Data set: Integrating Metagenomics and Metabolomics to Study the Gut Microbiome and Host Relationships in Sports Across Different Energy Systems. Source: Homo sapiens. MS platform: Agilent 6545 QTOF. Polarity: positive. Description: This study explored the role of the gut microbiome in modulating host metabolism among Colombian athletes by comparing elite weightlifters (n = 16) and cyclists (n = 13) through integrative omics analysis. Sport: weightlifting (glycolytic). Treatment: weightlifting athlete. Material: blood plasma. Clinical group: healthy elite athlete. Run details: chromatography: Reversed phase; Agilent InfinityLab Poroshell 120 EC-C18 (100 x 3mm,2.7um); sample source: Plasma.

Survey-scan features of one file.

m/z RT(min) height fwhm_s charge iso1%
866.499 15.32 1.7e3 12 - -
656.495 15.32 1.6e3 13 - -
859.496 15.32 1.5e3 12 - -
391.342 15.32 1.3e3 5 - -
825.483 15.34 7.4e3 39 1 56
509.382 15.34 6.1e3 4 - -
823.508 15.34 3.5e3 9 - -
256.264 15.34 2.1e3 6 - -
371.245 15.34 2.0e3 29 - -
830.689 15.34 1.7e3 11 - -
298.380 15.34 1.7e3 12 - -
114.091 15.34 1.5e3 12 - -
800.616 15.36 2.1e3 8 - -
888.486 15.36 1.9e3 18 - -
584.475 15.37 6.3e3 6 - -
928.479 15.37 5.6e3 59 - -
264.269 15.37 4.0e3 26 - -
785.489 15.37 2.6e3 26 - -
721.592 15.37 2.1e3 41 - -
489.357 15.37 1.9e3 5 - -
381.206 15.39 2.5e3 5 - -
184.111 15.39 2.4e3 16 - -
944.454 15.39 1.8e3 46 - -
524.370 15.39 1.8e3 18 - -
791.629 15.39 1.7e3 22 - -
343.286 15.39 1.7e3 10 - -
865.485 15.39 1.4e3 8 - -
125.000 15.41 6.1e3 67 - -
748.549 15.41 1.5e3 5 - -
256.300 15.41 1.5e3 7 - -
540.448 15.42 7.7e3 5 - -
742.536 15.42 4.6e3 7 - -
755.582 15.42 2.8e3 43 - -
910.513 15.42 2.2e3 101 - -
771.525 15.42 2.1e3 17 - -
912.521 15.42 1.7e3 22 - -
890.498 15.42 1.5e3 13 - -
739.516 15.44 5.3e3 26 - -
798.618 15.44 4.3e3 9 - -
816.630 15.44 2.6e3 18 - -
774.632 15.44 2.5e3 9 - -
90.935 15.44 1.4e3 10 - -
948.484 15.44 1.4e3 6 - -
496.422 15.46 7.5e3 5 - -
844.573 15.46 2.3e3 25 - -
814.571 15.46 2.2e3 9 1 73
802.565 15.46 1.5e3 6 - -
889.520 15.46 1.3e3 14 - -
803.495 15.47 2.7e3 39 - -
719.540 15.47 2.4e3 25 - -
739.570 15.47 1.7e3 20 - -
801.485 15.47 1.7e3 21 - -
831.628 15.47 1.6e3 21 - -
829.681 15.47 1.4e3 12 - -
825.647 15.47 1.2e3 14 - -
452.395 15.49 7.2e3 6 1 29
823.469 15.49 5.7e3 25 1 59
535.398 15.49 5.1e3 6 - -
435.370 15.49 2.9e3 7 - -
458.348 15.49 2.2e3 5 - -
824.515 15.49 2.1e3 16 - -
771.026 15.49 1.7e3 5 - -
149.046 15.49 1.6e3 21 - -
82.938 15.49 1.5e3 17 - -
84.946 15.49 1.3e3 14 - -
355.070 15.51 8.9e3 5 - -
554.176 15.51 6.3e3 3 - -
408.369 15.51 4.1e3 5 - -
281.051 15.51 4.0e3 4 - -
59.050 15.51 3.0e3 81 - -
734.616 15.51 3.0e3 13 - -
905.423 15.51 1.5e3 13 - -
813.766 15.51 1.4e3 11 - -
391.343 15.52 7.4e3 5 - -
717.591 15.52 7.4e3 64 - -
347.316 15.52 6.2e3 5 - -
184.099 15.52 4.1e3 91 - -
80.940 15.52 3.2e3 106 - -
89.060 15.52 3.2e3 29 - -
805.501 15.52 3.1e3 37 - -
262.253 15.52 2.7e3 15 - -
767.634 15.52 1.7e3 13 - -
559.473 15.52 1.5e3 29 - -
746.515 15.52 1.3e3 7 - -
538.424 15.54 7.8e3 10 1 53
107.086 15.54 4.0e3 4 - -
352.340 15.54 1.7e3 26 - -
798.599 15.56 4.0e3 4 - -
185.078 15.56 3.9e3 75 - -
282.222 15.56 3.6e3 5 - -
163.148 15.56 2.7e3 8 - -
907.497 15.56 2.1e3 54 - -
119.086 15.56 2.0e3 14 - -
135.117 15.56 1.8e3 9 - -
468.421 15.57 4.7e3 8 - -
798.630 15.57 3.9e3 4 - -
929.482 15.57 3.8e3 55 - -
719.578 15.57 3.4e3 80 - -
133.101 15.57 2.5e3 20 - -
402.358 15.57 2.2e3 131 - -
856.631 15.57 1.8e3 9 - -
839.439 15.57 1.5e3 19 - -
720.588 15.59 3.0e3 109 - -
562.421 15.59 2.9e3 7 - -
691.540 15.59 1.8e3 4 - -
631.481 15.59 1.7e3 10 - -
866.493 15.59 1.2e3 6 - -
405.373 15.61 3.7e3 5 - -
121.028 15.61 2.1e3 16 - -
816.698 15.61 2.0e3 30 - -
575.467 15.61 1.6e3 18 - -
775.635 15.61 1.3e3 6 - -
430.383 15.62 7.7e3 33 - -
823.638 15.62 2.8e3 68 - -
862.506 15.62 2.0e3 18 - -
493.390 15.62 1.8e3 23 - -
499.402 15.62 1.7e3 13 - -
739.546 15.62 1.6e3 7 - -
817.616 15.62 1.4e3 6 - -
521.421 15.64 8.3e3 11 - -
820.586 15.64 7.6e3 7 - -
767.537 15.64 2.8e3 8 - -
501.394 15.64 1.8e3 11 - -
165.091 15.64 1.6e3 14 - -
748.584 15.64 1.6e3 11 - -
925.290 15.64 1.3e3 16 - -
788.668 15.65 6.3e3 18 - -
758.024 15.65 1.4e3 14 - -
773.622 15.67 4.9e3 75 - -
184.087 15.67 4.7e3 7 - -
785.480 15.67 2.0e3 13 - -
610.185 15.67 1.4e3 11 - -
821.590 15.69 3.9e3 18 1 81
431.388 15.69 3.1e3 40 - -
62.929 15.69 3.0e3 43 - -
456.312 15.69 2.5e3 4 - -
776.608 15.69 1.9e3 28 - -
799.564 15.69 1.7e3 10 - -
722.537 15.69 1.6e3 8 - -
608.466 15.69 1.6e3 21 - -
829.673 15.69 1.3e3 14 - -
960.421 15.70 1.6e3 8 - -
801.632 15.70 1.5e3 4 - -
735.607 15.72 2.0e3 10 - -
720.551 15.72 1.8e3 9 - -
149.037 15.72 1.4e3 9 - -
619.492 15.74 3.9e3 18 1 54
829.611 15.74 3.7e3 7 - -
184.111 15.74 2.2e3 54 - -
550.630 15.74 2.1e3 67 - -
334.311 15.74 1.6e3 5 - -
865.527 15.74 1.3e3 6 - -
878.485 15.74 1.3e3 11 - -
564.440 15.75 4.3e3 12 1 52
803.541 15.75 2.1e3 12 - -
899.492 15.75 1.8e3 9 - -
304.333 15.75 1.4e3 36 - -
198.186 15.77 3.9e3 5 - -
861.502 15.77 3.1e3 50 - -
163.148 15.77 1.9e3 4 - -
543.430 15.77 1.4e3 9 - -
862.499 15.79 3.0e3 42 - -
716.521 15.79 2.2e3 11 - -
700.572 15.79 1.8e3 11 - -
820.587 15.80 7.7e3 13 - -
291.233 15.80 6.5e3 4 - -
706.539 15.80 3.0e3 41 - -
800.575 15.80 1.7e3 12 - -
367.358 15.82 7.7e3 4 - -
451.379 15.82 7.6e3 4 - -
755.604 15.82 1.8e3 19 - -
773.539 15.82 1.6e3 9 - -
768.702 15.82 1.6e3 10 - -
122.054 15.82 1.2e3 10 - -
379.285 15.84 5.7e3 6 - -
628.509 15.84 1.8e3 22 - -
720.579 15.85 2.5e3 13 - -
767.665 15.85 1.3e3 8 - -
184.087 15.87 4.8e3 4 - -
789.671 15.87 3.4e3 31 - -
322.319 15.87 3.4e3 11 - -
226.217 15.87 3.4e3 9 - -
282.280 15.87 3.0e3 9 - -
156.139 15.87 2.9e3 13 - -
139.112 15.87 2.0e3 21 - -
391.357 15.89 3.6e3 9 - -
184.170 15.89 2.8e3 7 - -
795.521 15.89 1.6e3 8 - -
739.572 15.89 1.4e3 16 - -
356.190 15.90 5.4e3 4 - -
742.536 15.90 5.0e3 17 1 49
815.576 15.90 4.2e3 7 - -
860.613 15.90 4.0e3 20 - -
823.512 15.90 4.0e3 36 - -
697.525 15.90 2.9e3 7 - -
844.584 15.90 2.7e3 7 - -
1072.732 15.90 2.7e3 4 - -
577.388 15.90 2.5e3 6 - -
736.576 15.90 2.4e3 93 - -
779.579 15.90 2.4e3 14 - -
779.603 15.90 2.3e3 13 - -
865.528 15.90 1.9e3 16 - -
863.502 15.90 1.8e3 39 - -
565.405 15.92 7.4e3 8 1 48
360.324 15.92 5.1e3 7 1 33
1070.732 15.92 3.4e3 4 - -
114.091 15.92 3.2e3 16 - -
816.640 15.92 3.1e3 25 - -
842.597 15.92 2.9e3 9 - -
423.307 15.92 2.5e3 7 - -
817.627 15.92 2.5e3 13 - -
770.512 15.92 2.4e3 8 - -
872.554 15.92 2.1e3 38 - -
762.693 15.92 1.8e3 12 - -
751.570 15.92 1.7e3 16 - -
846.631 15.92 1.6e3 24 - -
776.613 15.92 1.6e3 16 - -
910.518 15.92 1.4e3 14 - -
822.484 15.94 6.4e3 9 - -
203.144 15.94 4.5e3 9 - -
97.101 15.94 3.6e3 13 - -
303.305 15.94 3.6e3 8 - -
135.117 15.94 3.1e3 25 - -
254.249 15.94 3.0e3 11 - -
212.201 15.94 2.9e3 7 - -
296.296 15.94 2.7e3 8 - -
268.264 15.94 2.6e3 11 - -
142.123 15.94 2.5e3 13 - -
340.389 15.94 2.3e3 8 - -
790.674 15.94 2.3e3 10 - -
177.112 15.94 2.0e3 13 - -
791.621 15.94 1.9e3 16 - -
722.555 15.94 1.8e3 24 - -
837.673 15.94 1.8e3 20 - -
149.133 15.94 1.7e3 16 - -
900.499 15.94 1.5e3 15 - -
128.107 15.95 3.3e3 10 - -
240.232 15.95 3.2e3 13 - -
170.154 15.95 2.5e3 8 - -
81.070 15.97 2.2e3 6 - -
119.086 15.97 2.0e3 23 - -
559.472 15.97 2.0e3 10 - -
756.672 15.97 2.0e3 8 - -
264.269 15.97 1.5e3 6 - -
256.301 15.97 1.5e3 8 - -
827.488 15.97 1.3e3 4 - -
69.070 15.98 3.3e3 13 - -
105.070 15.98 2.5e3 16 - -
748.609 15.98 2.4e3 76 - -
133.101 15.98 2.2e3 5 - -
549.453 15.98 1.6e3 15 - -
474.314 16.00 8.4e3 4 1 34
317.269 16.00 5.8e3 4 - -
207.175 16.00 5.1e3 4 - -
299.258 16.00 4.9e3 4 - -
557.457 16.00 4.0e3 4 - -
123.117 16.00 3.6e3 8 - -
743.610 16.00 2.3e3 15 - -
111.117 16.02 2.3e3 24 - -
748.584 16.02 2.1e3 8 - -
735.573 16.03 6.7e3 132 - -
612.558 16.03 5.0e3 5 - -
116.971 16.03 2.1e3 7 - -
884.499 16.03 1.6e3 11 - -
721.556 16.03 1.6e3 10 - -
700.523 16.05 5.1e3 5 - -
899.498 16.05 1.9e3 31 - -
719.538 16.05 1.9e3 32 - -
864.502 16.05 1.7e3 51 - -
628.504 16.05 1.4e3 7 - -
589.444 16.05 1.3e3 21 - -
773.654 16.07 3.4e3 7 - -
332.353 16.07 1.5e3 14 - -
433.369 16.08 4.8e3 7 - -
614.599 16.08 4.5e3 6 1 40
451.379 16.08 2.8e3 5 - -
285.336 16.08 1.8e3 13 - -
336.327 16.08 1.8e3 20 - -
707.589 16.08 1.7e3 7 - -
517.388 16.08 1.6e3 6 - -
829.610 16.10 6.4e3 11 - -
561.489 16.10 4.8e3 12 - -
283.264 16.10 2.6e3 7 - -
415.357 16.10 2.6e3 4 - -
817.645 16.10 1.8e3 13 - -
823.468 16.10 1.6e3 6 - -
857.721 16.10 1.5e3 12 - -
753.585 16.12 8.5e3 7 1 68
752.559 16.12 7.8e3 48 - -
814.687 16.12 7.5e3 171 - -
835.662 16.12 6.9e3 30 1 56
491.372 16.12 6.8e3 7 1 37
750.545 16.12 5.3e3 106 1 60
447.347 16.12 5.1e3 6 1 30
740.557 16.12 5.1e3 8 - -
523.437 16.12 5.1e3 6 - -
778.575 16.12 5.0e3 7 - -
765.561 16.12 4.5e3 6 - -
265.253 16.12 4.5e3 4 - -
656.495 16.12 4.3e3 6 - -
842.603 16.12 4.1e3 6 1 43
184.088 16.12 4.1e3 12 - -
803.546 16.12 4.1e3 5 - -
121.028 16.12 3.7e3 21 - -
844.569 16.12 3.3e3 12 - -
1096.748 16.12 3.0e3 4 - -
840.586 16.12 2.9e3 7 1 78
850.601 16.12 2.7e3 18 - -
1098.749 16.12 2.6e3 4 - -
748.529 16.12 2.5e3 21 - -
848.651 16.12 2.3e3 41 - -
617.473 16.12 2.3e3 5 - -
878.485 16.12 2.2e3 28 - -
825.655 16.12 1.8e3 17 - -
293.175 16.12 1.7e3 25 - -
419.350 16.12 1.6e3 15 - -
149.059 16.12 1.5e3 8 - -
992.745 16.12 1.3e3 6 - -
822.633 16.13 6.0e3 159 - -
740.522 16.13 4.6e3 70 - -
816.626 16.13 4.6e3 47 1 83
615.460 16.13 3.0e3 7 - -
824.613 16.13 2.9e3 88 - -
467.374 16.13 2.6e3 4 - -
768.490 16.13 2.5e3 10 - -
149.036 16.13 2.4e3 9 - -
770.510 16.13 2.3e3 8 - -
408.369 16.13 2.2e3 9 - -
845.628 16.13 2.1e3 10 - -
597.510 16.13 2.1e3 10 - -
594.482 16.13 2.1e3 5 - -
543.430 16.13 1.4e3 15 - -
97.101 16.15 2.3e3 18 - -
628.376 16.15 2.0e3 8 - -
831.628 16.15 2.0e3 10 - -
738.546 16.15 1.8e3 25 - -
948.501 16.15 1.6e3 16 - -
573.451 16.15 1.5e3 7 - -
129.018 16.17 2.2e3 10 - -
496.416 16.17 1.8e3 9 - -
127.148 16.17 1.5e3 10 - -
612.469 16.18 5.9e3 5 - -
405.374 16.18 5.6e3 5 1 37
391.343 16.18 3.4e3 15 - -
720.554 16.18 2.7e3 111 - -
423.384 16.18 2.7e3 5 - -
884.505 16.18 1.5e3 16 - -
645.467 16.20 4.8e3 5 2 68
677.560 16.20 3.9e3 26 - -
803.500 16.20 1.7e3 6 - -
800.614 16.22 3.2e3 157 - -
608.473 16.22 2.6e3 4 - -
62.929 16.22 2.1e3 30 - -
934.521 16.22 1.7e3 11 - -
554.463 16.22 1.6e3 4 - -
253.253 16.23 5.0e3 5 - -
369.429 16.23 1.8e3 17 - -
283.261 16.23 1.6e3 6 - -
774.598 16.25 8.7e3 139 - -
838.632 16.25 8.2e3 162 - -
317.270 16.25 7.9e3 4 - -
299.259 16.25 6.5e3 7 - -
568.444 16.25 6.5e3 4 - -
558.473 16.25 5.7e3 4 - -
263.237 16.25 4.2e3 6 - -
559.475 16.25 3.6e3 6 - -
774.632 16.25 3.4e3 13 - -
774.651 16.25 3.3e3 23 - -
590.454 16.25 3.3e3 27 - -
850.668 16.25 2.5e3 102 - -
159.065 16.27 8.6e3 4 - -
523.325 16.27 4.7e3 3 - -
441.321 16.27 3.5e3 5 - -
293.284 16.27 2.7e3 4 - -
95.086 16.27 2.4e3 9 - -
85.101 16.27 2.1e3 28 - -
149.036 16.27 2.0e3 7 - -
116.972 16.27 1.9e3 20 - -
279.093 16.27 1.8e3 19 - -
631.485 16.27 1.3e3 13 - -
666.642 16.28 4.6e3 16 - -
517.387 16.28 3.3e3 4 - -
658.523 16.28 2.7e3 21 - -
840.639 16.28 2.2e3 131 - -
678.563 16.28 2.2e3 22 - -
748.537 16.28 1.8e3 8 - -
744.699 16.28 1.7e3 9 - -
549.451 16.28 1.7e3 10 - -
840.515 16.28 1.5e3 9 - -
499.403 16.28 1.5e3 9 - -
950.476 16.28 1.2e3 8 - -
495.405 16.30 7.7e3 5 1 28
523.436 16.30 5.6e3 6 - -
309.279 16.30 3.7e3 15 - -
524.439 16.30 3.4e3 8 - -
477.395 16.30 3.1e3 25 - -
541.447 16.30 2.4e3 6 - -
700.526 16.30 1.8e3 17 - -
831.622 16.30 1.5e3 6 - -
878.700 16.30 1.5e3 26 - -
